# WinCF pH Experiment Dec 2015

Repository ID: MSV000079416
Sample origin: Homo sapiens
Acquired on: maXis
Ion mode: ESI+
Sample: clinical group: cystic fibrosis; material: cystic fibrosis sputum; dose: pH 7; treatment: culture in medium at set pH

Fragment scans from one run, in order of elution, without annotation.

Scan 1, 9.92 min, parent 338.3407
# mz INTENSITY
338.3375 100
156.1386 14
336.3251 9
111.0297 9
284.2983 8
154.1223 8
160.0418 8
236.1090 7
261.1138 7
142.1247 7
173.1296 7
164.1494 7
135.1225 7
258.1190 7

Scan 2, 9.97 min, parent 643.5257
# mz INTENSITY
643.5306 100
507.3942 24
163.1171 18
306.2490 18
641.4124 17
288.1981 17
509.5482 15
205.1024 14
497.3083 13
294.1804 13
133.0876 13
221.1896 12
408.2155 12
641.4657 12

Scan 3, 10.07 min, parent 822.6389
# mz INTENSITY
184.0735 100
822.6346 37
185.0750 31
510.5640 14
820.6294 14
483.5405 12
681.5430 12
226.1097 12
508.5785 11
495.5663 11
767.7355 11
164.0043 10
511.5776 10
309.1888 10

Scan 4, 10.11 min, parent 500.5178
# mz INTENSITY
500.5190 100
497.5504 16
302.2685 10
498.5499 9
141.1145 8
254.2775 8
94.0666 8
346.3477 7
146.0234 7
277.2433 7
197.2110 7
148.0821 7
119.0797 7
121.0969 7

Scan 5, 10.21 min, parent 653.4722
# mz INTENSITY
653.4741 100
264.2702 70
260.1586 31
282.2786 30
99.0847 21
337.2796 20
599.5009 18
143.0840 17
118.0913 16
286.3071 15
265.2654 15
252.2668 14
494.5721 13
359.2780 13

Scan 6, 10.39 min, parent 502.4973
# mz INTENSITY
500.5170 100
502.4911 18
124.0853 11
176.1195 9
120.0800 9
471.4069 9
201.1674 8
305.2416 8
158.1116 8
500.6886 8
242.2831 8
459.2755 8
231.1024 8
271.1577 8

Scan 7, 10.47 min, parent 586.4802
# mz INTENSITY
586.4810 100
584.6042 19
111.0948 12
286.3112 12
529.4879 12
111.0801 10
545.3514 10
465.4259 10
283.3208 10
307.3008 10
583.6055 10
122.0966 9
194.1302 9
131.1046 9

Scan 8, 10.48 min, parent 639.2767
# mz INTENSITY
335.1772 100
279.1130 72
639.2751 70
508.5421 60
336.1787 33
509.5455 31
130.1582 22
213.1598 22
132.1044 21
341.3001 18
271.2042 15
337.2691 15
215.1424 15
243.1692 13

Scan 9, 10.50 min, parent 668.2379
# mz INTENSITY
666.5939 100
538.5866 72
338.2599 60
147.1136 57
286.3073 57
191.0979 57
206.0912 56
275.1421 56
510.5613 53
260.1701 52
263.2349 52
382.3388 52
353.1366 49
384.3784 49

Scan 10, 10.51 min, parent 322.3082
# mz INTENSITY
322.3073 100
320.1694 13
107.0876 10
146.0666 10
254.1293 9
96.0842 9
269.1246 9
304.2204 9
253.1005 8
112.0731 8
95.0795 8
144.0459 8
163.1474 8
280.2536 8

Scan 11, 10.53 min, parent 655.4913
# mz INTENSITY
655.4866 100
264.2688 60
282.2751 26
617.6025 24
252.2707 21
152.1078 21
91.0563 19
460.1396 19
151.1531 17
286.3067 17
604.6134 17
251.2539 17
373.2398 17
260.1626 17

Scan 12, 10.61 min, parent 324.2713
# mz INTENSITY
324.2683 100
188.0873 15
322.3041 15
99.0265 12
240.1186 12
137.0591 11
190.0280 11
182.1051 11
267.1135 9
123.0827 9
128.0341 9
306.1241 9
128.0543 9
322.3446 9

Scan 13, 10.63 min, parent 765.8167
# mz INTENSITY
260.1635 100
480.5116 33
184.0725 17
261.1660 14
508.5447 12
481.5201 11
627.5352 8
258.1466 7
288.1949 6
164.0067 6
509.5494 5
120.9674 4
510.5567 4
482.5223 3

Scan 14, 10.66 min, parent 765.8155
# mz INTENSITY
260.1628 100
480.5139 38
261.1655 17
184.0729 16
481.5153 14
508.5523 13
164.0067 7
258.1475 6
627.5333 6
288.1915 5
509.5541 4
259.1564 4
482.5168 4
510.5511 4

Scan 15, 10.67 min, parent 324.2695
# mz INTENSITY
324.2691 100
322.3058 13
135.0992 10
186.2267 9
175.1256 8
107.0855 8
280.1269 7
287.3024 7
166.1187 7
121.1033 7
180.0902 7
264.1223 7
307.0212 7
239.1947 7

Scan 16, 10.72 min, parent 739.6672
# mz INTENSITY
260.1615 100
164.0065 26
261.1657 19
481.5104 11
480.5103 11
184.0686 9
130.0985 5
551.3246 5
601.5173 5
607.3872 5
132.1043 5
482.5273 4
262.1647 4
597.4840 4

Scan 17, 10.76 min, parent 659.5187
# mz INTENSITY
659.5211 100
657.5044 36
656.4888 31
376.2599 16
235.1321 15
149.0899 13
249.1466 13
656.5473 13
153.1685 12
166.1013 11
379.2737 11
136.1247 11
319.2282 11
574.9629 11

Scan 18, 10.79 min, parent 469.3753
# mz INTENSITY
244.2597 100
254.2805 59
240.2658 52
467.5371 40
254.2398 35
466.5349 26
245.2663 26
255.2553 22
451.4971 21
287.1740 20
288.1742 19
98.1016 19
135.1177 17
198.2141 17

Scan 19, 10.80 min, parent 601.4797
# mz INTENSITY
321.2394 100
601.4769 70
124.0864 62
123.0922 39
599.5016 35
122.0941 34
482.5187 30
480.5142 29
481.5164 29
264.2644 22
125.0849 21
204.1265 21
283.3233 21
281.2625 19

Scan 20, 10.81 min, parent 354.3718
# mz INTENSITY
354.3716 100
298.3067 18
336.3615 17
284.2915 16
102.0915 15
112.1119 14
285.2947 12
264.2654 10
298.3548 10
312.3184 9
337.3625 8
214.2265 7
177.0648 7
96.0843 7

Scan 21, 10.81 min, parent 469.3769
# mz INTENSITY
240.2657 100
244.2604 88
287.1747 51
226.2513 46
245.2646 39
254.2867 38
467.4973 38
450.4982 33
466.5282 31
469.3803 30
86.1011 27
466.5092 27
258.2776 27
286.3032 27

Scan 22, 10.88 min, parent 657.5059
# mz INTENSITY
657.5076 100
264.2727 20
175.0905 18
339.2935 15
168.0564 14
655.4888 14
270.3132 14
252.0992 13
207.0056 13
411.1245 13
286.2896 12
538.5764 12
613.5283 11
163.0561 11

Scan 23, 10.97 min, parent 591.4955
# mz INTENSITY
264.2650 100
282.2790 43
591.4952 38
252.2624 23
531.4749 23
589.4549 15
576.5776 11
532.4719 11
588.2049 11
588.5013 9
404.4125 9
363.2756 9
354.3064 9
542.4421 8

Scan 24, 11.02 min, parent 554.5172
# mz INTENSITY
264.2672 100
252.2656 27
253.2708 22
282.3140 22
265.2691 20
270.2765 20
282.2768 19
311.2906 17
551.6337 14
493.5506 14
312.2972 12
254.2818 12
268.2964 9
518.4949 7

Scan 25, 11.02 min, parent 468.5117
# mz INTENSITY
468.5134 100
466.5337 64
254.2480 58
254.2825 46
450.4984 41
240.2668 27
255.2492 22
244.2637 22
195.1535 21
297.3291 20
441.4305 20
258.2757 19
407.3587 17
226.2511 16

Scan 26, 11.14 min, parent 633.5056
# mz INTENSITY
633.5050 100
631.4915 31
321.2358 27
631.5640 21
349.2318 16
97.1060 12
351.2482 12
467.2409 11
313.2851 11
266.2494 10
594.4163 10
322.3070 10
205.0537 9
99.0906 9

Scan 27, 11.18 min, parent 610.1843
# mz INTENSITY
355.0685 100
221.0817 32
239.0936 32
356.0655 22
357.0711 21
147.0636 17
299.0607 17
415.0357 16
285.0065 15
281.0501 14
149.0436 13
266.9987 13
282.3137 13
358.0716 12

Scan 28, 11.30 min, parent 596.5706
# mz INTENSITY
264.2680 100
254.2813 41
492.5486 39
252.2670 28
265.2719 27
493.5538 20
115.0867 18
282.2760 17
282.3142 17
594.6567 16
578.6259 16
341.2795 15
594.5961 14
399.3752 14

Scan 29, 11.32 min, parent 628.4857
# mz INTENSITY
560.5010 100
561.5020 54
562.5083 16
626.6415 15
524.6174 11
283.2657 9
625.6418 9
577.1824 9
228.0566 8
522.6006 8
571.4989 8
558.5517 8
166.1061 8
286.3029 8

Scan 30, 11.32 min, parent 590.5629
# mz INTENSITY
590.5624 100
264.2665 27
588.5793 25
588.5424 22
270.3130 19
284.2859 19
587.4560 16
550.4814 15
587.5300 15
588.4364 15
494.5631 14
506.5670 14
227.1869 14
147.0389 14

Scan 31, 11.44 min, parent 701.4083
# mz INTENSITY
184.0707 100
701.4034 52
339.2870 6
699.6212 6
593.5095 6
179.0991 5
340.2953 5
640.5049 5
186.0720 4
484.4946 4
442.4449 4
463.2825 4
698.6592 4
255.1600 4

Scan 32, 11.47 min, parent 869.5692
# mz INTENSITY
207.1226 100
209.1047 56
208.1076 24
165.1149 17
209.1411 13
205.1064 13
150.0626 12
210.1234 12
204.1207 11
148.0855 9
206.1248 9
663.4481 8
212.1365 8
166.0928 7

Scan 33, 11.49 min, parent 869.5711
# mz INTENSITY
207.1226 100
209.1059 39
208.1092 23
165.1125 23
166.0953 11
150.0652 8
204.1161 8
201.1080 8
124.0831 7
156.0958 5
205.1084 5
204.1458 5
182.0944 5
206.0986 5

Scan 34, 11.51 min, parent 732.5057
# mz INTENSITY
184.0707 100
687.4395 59
688.4424 53
686.4521 10
689.4451 9
589.5374 8
339.2939 7
607.3831 7
182.9727 7
688.6096 7
670.4366 7
690.4755 7
185.0742 6
294.2694 6

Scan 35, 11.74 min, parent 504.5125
# mz INTENSITY
504.5132 100
501.4547 5
502.4675 4
216.1277 4
501.5226 4
269.2977 4
461.2833 4
319.1530 4
279.1169 4
120.9658 4
132.1010 4
138.0545 4
125.0643 4
460.3701 4

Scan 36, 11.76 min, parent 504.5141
# mz INTENSITY
504.5137 100
459.3349 7
132.1035 7
501.4384 7
501.5387 7
140.0401 7
204.1103 6
502.5050 6
296.2917 5
402.3292 5
97.1004 5
238.2464 5
489.4844 5
502.2348 5

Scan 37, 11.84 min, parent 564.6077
# mz INTENSITY
564.6096 100
282.3145 84
254.2811 38
562.5134 32
510.5612 30
296.2952 21
511.5684 19
284.2946 18
255.2911 18
520.5794 17
562.5917 16
141.1361 15
269.3073 14
506.5674 14

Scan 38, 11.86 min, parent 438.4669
# mz INTENSITY
438.4654 100
312.3222 18
296.2951 9
280.3018 9
260.1611 9
214.2181 9
327.3380 8
314.3383 8
186.1811 8
273.1284 8
243.2430 8
154.1572 8
392.3239 8
402.3889 7

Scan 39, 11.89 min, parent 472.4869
# mz INTENSITY
472.4863 100
469.5452 61
470.5466 47
470.3209 17
300.3082 14
468.5620 14
330.1776 14
384.6943 13
176.0610 13
255.2853 13
217.2454 12
283.2000 12
452.5043 12
123.0627 11

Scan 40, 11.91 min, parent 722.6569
# mz INTENSITY
722.6575 100
685.4360 30
184.0733 29
203.1776 25
578.5172 24
719.8579 22
685.4012 20
666.4790 19
718.8156 19
720.7931 18
361.2714 18
185.1289 17
466.5295 17
522.5964 16

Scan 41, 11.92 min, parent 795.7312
# mz INTENSITY
260.1611 100
261.1649 33
283.2596 18
184.0701 10
466.5449 10
136.0852 9
793.5402 9
260.0768 7
779.6602 7
196.0009 7
177.0141 7
270.2080 7
279.2424 7
207.2054 7

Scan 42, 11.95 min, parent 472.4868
# mz INTENSITY
472.4862 100
469.5396 32
244.2856 13
470.5488 12
411.4349 11
102.0690 9
110.1100 8
171.0019 8
177.0146 8
470.4568 7
104.0061 7
172.1111 7
183.0639 7
185.0786 7

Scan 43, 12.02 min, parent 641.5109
# mz INTENSITY
641.5112 100
119.0864 18
289.2878 13
339.2940 13
282.3111 12
639.4913 12
286.3120 12
466.5286 11
574.5215 11
384.2659 10
639.5786 10
131.1159 10
280.2607 10
124.0749 9

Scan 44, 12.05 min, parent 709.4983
# mz INTENSITY
641.5172 100
642.5159 18
184.0692 14
707.5684 13
576.5541 10
707.6392 9
268.2946 9
706.6574 9
641.6103 9
707.3781 9
705.8218 8
440.3963 8
642.2046 8
358.2397 8

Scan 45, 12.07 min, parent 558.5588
# mz INTENSITY
558.5566 100
556.5833 12
115.9447 11
121.1060 10
151.1461 10
259.2898 10
365.3709 9
190.1104 9
219.1311 9
124.0861 9
163.1503 9
408.3126 9
110.0977 8
255.3008 8

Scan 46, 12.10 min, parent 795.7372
# mz INTENSITY
260.1628 100
261.1671 22
184.0706 11
536.5792 10
258.1457 10
260.2226 8
262.1722 8
177.0704 8
162.9548 8
537.5775 7
178.9721 7
792.6782 6
539.6273 6
522.5933 6

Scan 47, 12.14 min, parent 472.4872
# mz INTENSITY
472.4857 100
469.5397 13
470.5216 8
430.2917 8
381.3644 5
259.2927 5
273.1040 5
304.2938 5
469.3152 4
402.3010 4
470.3169 4
253.0756 3
464.0973 3
134.9979 3

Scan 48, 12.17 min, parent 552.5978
# mz INTENSITY
550.6248 100
282.3138 71
254.2826 66
270.3114 41
264.2654 39
492.5471 24
282.2815 19
255.2861 17
226.2464 15
534.5535 15
265.2719 14
283.3140 14
506.5823 14
109.0999 12

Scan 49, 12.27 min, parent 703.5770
# mz INTENSITY
184.0730 100
166.0982 20
185.0735 13
701.5361 9
339.2879 8
209.1279 7
700.6159 7
536.5706 7
579.9819 7
522.6035 7
539.5903 7
184.1295 6
383.3706 6
284.2922 6

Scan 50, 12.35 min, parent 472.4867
# mz INTENSITY
472.4876 100
136.0554 6
255.2813 6
121.0970 5
132.1011 5
432.2649 5
207.1201 5
458.4613 5
105.0672 5
128.0790 5
470.5345 5
167.1352 5
305.2723 5
429.3822 5

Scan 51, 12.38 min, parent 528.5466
# mz INTENSITY
525.6073 100
528.5465 42
526.6050 35
269.2995 17
254.2826 16
226.2545 14
282.3153 12
219.1513 12
217.0991 11
526.5372 11
262.2491 10
267.1198 10
119.0863 10
255.2940 10

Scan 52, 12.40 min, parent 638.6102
# mz INTENSITY
264.2670 100
252.2669 39
282.2784 34
268.3049 34
339.2864 33
520.5806 29
265.2699 25
337.2695 22
538.5789 22
283.2744 22
510.5614 21
253.2689 20
304.2455 19
280.3076 19

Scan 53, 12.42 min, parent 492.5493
# mz INTENSITY
492.5485 100
254.2837 12
452.4772 12
478.5307 10
242.2412 9
126.1048 8
259.3280 8
240.2672 8
229.0849 7
167.1225 7
375.2131 7
208.1228 7
282.0407 7
203.0267 7

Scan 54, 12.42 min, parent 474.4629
# mz INTENSITY
472.4876 100
471.3934 9
393.2772 8
136.9660 7
427.3428 7
333.2629 6
293.2097 6
472.5638 6
157.1107 6
429.3233 6
195.0648 6
231.1717 6
386.2404 6
429.3975 6

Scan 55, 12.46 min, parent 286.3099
# mz INTENSITY
175.0602 100
186.0528 35
188.0659 31
188.1203 21
176.0665 21
211.0817 20
161.1103 19
193.0242 19
205.0630 19
199.0612 19
177.0573 17
186.1461 16
187.0558 16
216.0976 16

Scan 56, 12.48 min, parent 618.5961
# mz INTENSITY
618.5934 100
363.3054 22
616.5806 21
315.1956 19
264.2688 18
616.5074 17
166.0950 15
362.2936 14
136.0117 14
256.2611 14
307.2594 13
387.1753 13
380.3039 12
124.0862 12

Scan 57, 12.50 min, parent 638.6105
# mz INTENSITY
264.2664 100
252.2677 46
265.2744 40
282.2769 32
602.5956 20
253.2717 17
269.3064 16
620.6156 15
266.2696 14
495.4443 14
522.5664 14
510.5565 13
536.5809 13
286.3062 12

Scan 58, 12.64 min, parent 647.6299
# mz INTENSITY
264.2675 100
645.5445 28
265.2705 14
647.6280 10
282.2785 9
252.2649 8
368.3830 8
588.5304 7
585.4882 7
536.5932 6
275.1859 6
632.6259 6
268.2962 5
109.0763 5

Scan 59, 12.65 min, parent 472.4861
# mz INTENSITY
472.4893 100
256.3181 14
287.1753 14
95.1069 13
111.1179 13
219.1398 12
178.0054 12
187.1399 11
109.0975 11
132.1035 10
194.1054 10
206.0888 10
455.3130 10
389.1880 9

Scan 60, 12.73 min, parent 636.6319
# mz INTENSITY
264.2655 100
268.2961 46
286.3043 20
252.2651 20
282.2756 18
308.2951 16
269.1297 14
265.2696 13
266.2826 13
269.3033 12
280.2611 11
520.5720 11
336.1400 10
113.0710 10
